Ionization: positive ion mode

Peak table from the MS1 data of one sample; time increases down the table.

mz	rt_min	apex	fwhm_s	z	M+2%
204.062	0.87	1.0e4	4	-	-
317.999	0.87	7.9e3	4	-	-
401.101	0.87	6.2e3	3	-	-
250.054	0.87	4.1e3	4	-	-
220.026	0.87	5.4e3	9	-	-
299.154	0.88	3.3e4	3	1	-
254.096	0.88	5.0e3	3	-	-
134.117	0.88	4.7e3	23	-	-
230.187	0.88	4.2e3	3	-	-
189.007	0.91	1.4e4	3	1	-
344.057	0.91	5.6e3	5	-	-
322.075	0.91	5.0e3	5	-	-
360.025	0.91	4.8e3	6	-	-
132.102	0.92	2.3e4	3	1	-
86.096	0.92	2.1e4	3	1	-
216.053	0.92	2.0e4	3	-	-
279.092	0.93	7.4e3	11	-	-
236.073	0.95	1.7e4	3	-	-
236.995	0.95	4.2e3	2	-	-
215.093	0.96	7.6e3	89	-	-
79.018	0.96	5.2e3	23	-	-
118.122	0.96	4.8e3	5	-	-
220.023	0.96	4.2e3	4	-	-
233.112	0.96	2.0e4	3	-	-
255.945	0.96	6.0e3	7	-	-
257.979	0.96	4.5e3	5	-	-
187.108	0.96	4.0e3	2	-	-
176.038	0.97	2.3e4	3	1	-
267.059	0.97	9.2e3	3	-	-
319.155	0.99	1.3e4	3	-	-
286.030	0.99	3.9e3	4	-	-
432.238	1.00	1.7e4	3	1	-
347.149	1.00	1.7e4	3	1	-
470.186	1.00	9.8e3	3	1	-
200.076	1.00	8.1e3	4	1	-
364.139	1.00	6.0e3	3	-	-
232.029	1.00	4.8e3	2	-	-
360.182	1.00	4.5e3	3	-	-
454.219	1.00	4.5e3	3	-	-
301.143	1.00	1.8e4	3	-	-
399.111	1.00	9.8e3	2	-	-
300.007	1.00	7.3e3	4	-	-
275.090	1.00	7.0e3	4	-	-
234.065	1.01	1.0e4	4	-	-
386.128	1.01	5.0e3	6	-	-
241.980	1.02	3.5e4	2	-	-
88.953	1.02	2.7e4	1	-	-
77.038	1.02	1.6e4	1	-	-
198.940	1.02	1.6e4	2	-	-
88.022	1.02	1.3e4	2	-	-
350.833	1.02	1.0e4	2	-	-
91.054	1.02	8.8e3	2	-	-
259.992	1.02	8.6e3	3	-	-
231.906	1.02	6.6e3	9	-	-
280.095	1.02	6.4e3	3	-	-
216.951	1.02	3.9e3	2	-	-
385.127	1.03	2.3e4	6	-	-
170.066	1.03	9.7e3	7	2	-
327.055	1.03	6.5e3	6	-	-
651.105	1.03	5.3e3	5	-	-
216.053	1.03	2.8e4	3	-	-
136.062	1.03	6.5e3	2	-	-
613.158	1.04	1.5e4	5	1	14
326.057	1.04	3.2e4	4	2	-
484.116	1.04	8.4e3	4	1	12
188.050	1.06	8.0e3	3	-	-
232.930	1.06	4.8e3	2	-	-
236.070	1.08	2.1e4	4	-	-
139.986	1.08	5.2e3	90	-	-
189.006	1.10	4.1e3	3	-	-
331.143	1.11	1.1e4	4	1	-
255.945	1.11	7.6e3	8	-	-
236.073	1.11	2.2e4	3	-	-
353.126	1.11	4.2e3	7	-	-
182.985	1.13	4.5e3	58	-	-
265.083	1.15	9.4e3	4	-	-
156.041	1.15	6.4e3	50	-	-
141.959	1.16	3.0e4	73	-	-
276.143	1.17	2.5e4	5	1	-
294.155	1.17	7.0e3	6	1	-
485.197	1.17	5.2e3	7	1	-
258.133	1.17	4.2e3	10	-	-
236.999	1.17	4.1e3	6	-	-
130.966	1.18	1.4e4	81	-	-
165.046	1.19	7.0e3	48	-	-
111.010	1.19	4.2e3	74	-	-
272.933	1.21	4.7e3	19	-	-
127.552	1.22	6.9e3	5	-	-
231.910	1.22	4.4e3	5	-	-
124.076	1.22	4.0e3	7	-	-
254.096	1.23	5.9e3	3	-	-
281.144	1.23	4.7e3	5	-	-
236.995	1.23	4.0e3	3	-	-
231.907	1.24	4.7e3	8	-	-
290.086	1.25	1.9e4	5	1	-
255.942	1.25	8.0e3	2	-	-
231.904	1.26	4.3e3	2	-	-
257.979	1.27	6.4e3	9	-	-
348.070	1.28	1.9e4	6	1	-
151.035	1.28	5.0e3	62	-	-
255.945	1.29	8.9e3	13	-	-
184.001	1.29	5.3e3	26	-	-
218.148	1.30	1.3e4	4	1	-
257.975	1.30	6.5e3	2	-	-
220.023	1.30	5.1e3	20	-	-
218.977	1.30	4.6e3	10	-	-
110.008	1.31	2.8e4	71	-	-
272.936	1.31	4.3e3	2	-	-
195.964	1.34	5.1e3	5	-	-
231.907	1.34	5.1e3	5	-	-
129.979	1.35	4.4e3	7	-	-
158.961	1.35	8.5e3	28	-	-
112.006	1.35	4.4e3	66	-	-
185.114	1.36	5.5e3	3	-	-
218.977	1.36	4.1e3	8	-	-
218.974	1.36	4.6e3	6	-	-
257.979	1.37	6.3e3	10	-	-
272.933	1.37	5.2e3	5	-	-
195.961	1.37	4.9e3	7	-	-
236.070	1.38	2.7e4	10	-	-
309.043	1.44	8.2e3	10	1	-
368.050	1.45	4.5e3	6	-	-
306.081	1.46	2.2e4	7	-	-
429.067	1.46	9.3e3	7	-	-
284.099	1.47	2.7e4	6	-	-
574.161	1.47	2.5e4	5	1	4
371.051	1.47	2.4e4	6	1	-
153.058	1.47	9.7e3	6	-	-
135.030	1.47	9.1e3	6	-	-
322.054	1.47	5.6e3	9	-	-
159.027	1.47	2.3e4	8	-	-
193.003	1.47	1.4e4	6	-	-
621.120	1.47	1.3e4	4	1	10
137.320	1.47	1.2e4	3	-	-
412.077	1.47	1.1e4	7	1	-
222.040	1.47	1.1e4	5	2	-
237.989	1.47	9.4e3	7	-	-
388.040	1.47	8.5e3	7	-	-
337.063	1.47	8.0e3	6	-	-
559.580	1.47	7.3e3	3	-	-
216.020	1.47	6.6e3	4	-	-
369.012	1.47	5.4e3	7	-	-
673.081	1.47	4.8e3	5	1	13
556.143	1.47	4.7e3	3	2	-
429.608	1.47	4.1e3	4	-	-
119.035	1.48	2.3e4	6	-	-
638.110	1.48	1.6e4	4	1	6
422.102	1.48	1.5e4	4	2	-
370.030	1.48	9.9e3	7	-	-
205.021	1.48	8.1e3	6	-	-
216.017	1.48	5.7e3	3	-	-
622.123	1.48	4.5e3	5	1	-
405.004	1.48	4.0e3	6	-	-
673.087	1.48	4.0e3	3	1	16
355.075	1.48	4.0e3	6	-	-
154.021	1.48	1.0e4	7	2	-
482.997	1.48	8.4e3	7	1	-
229.155	1.48	7.1e3	2	-	-
269.086	1.49	1.3e4	5	1	-
241.981	1.52	3.4e4	1	-	-
362.889	1.52	2.9e4	2	-	-
88.952	1.52	2.3e4	1	-	-
198.940	1.52	1.5e4	2	-	-
285.103	1.52	1.4e4	2	-	-
77.038	1.52	1.4e4	1	-	-
88.023	1.52	1.2e4	1	-	-
163.028	1.52	1.2e4	1	-	-
100.111	1.52	9.4e3	2	-	-
318.878	1.52	9.4e3	2	-	-
368.845	1.52	6.4e3	2	-	-
467.024	1.52	5.0e3	3	-	-
158.027	1.54	2.7e4	83	-	-
176.557	1.55	3.9e3	4	-	-
257.975	1.56	6.3e3	7	-	-
272.933	1.57	4.7e3	4	-	-
236.073	1.58	2.4e4	3	-	-
218.974	1.59	4.1e3	4	-	-
218.974	1.63	4.1e3	3	-	-
257.979	1.64	6.4e3	5	-	-
195.963	1.64	4.9e3	27	-	-
255.945	1.65	8.1e3	15	-	-
231.907	1.65	4.7e3	3	-	-
235.049	1.67	4.2e3	5	-	-
159.968	1.69	1.1e4	71	-	-
290.945	1.69	8.4e3	50	-	-
257.979	1.69	6.7e3	5	-	-
231.907	1.70	4.8e3	12	-	-
236.070	1.70	2.6e4	10	-	-
273.955	1.71	1.3e4	52	-	-
162.007	1.71	4.8e3	51	-	-
160.987	1.72	1.5e4	23	-	-
218.977	1.72	4.7e3	4	-	-
128.019	1.73	2.1e4	72	-	-
118.122	1.73	1.0e4	21	-	-
255.942	1.73	7.9e3	3	-	-
187.056	1.73	5.9e3	51	-	-
220.023	1.74	7.1e3	21	-	-
203.034	1.75	9.5e3	23	-	-
211.105	1.75	4.4e3	4	-	-
334.027	1.76	9.5e3	3	2	-
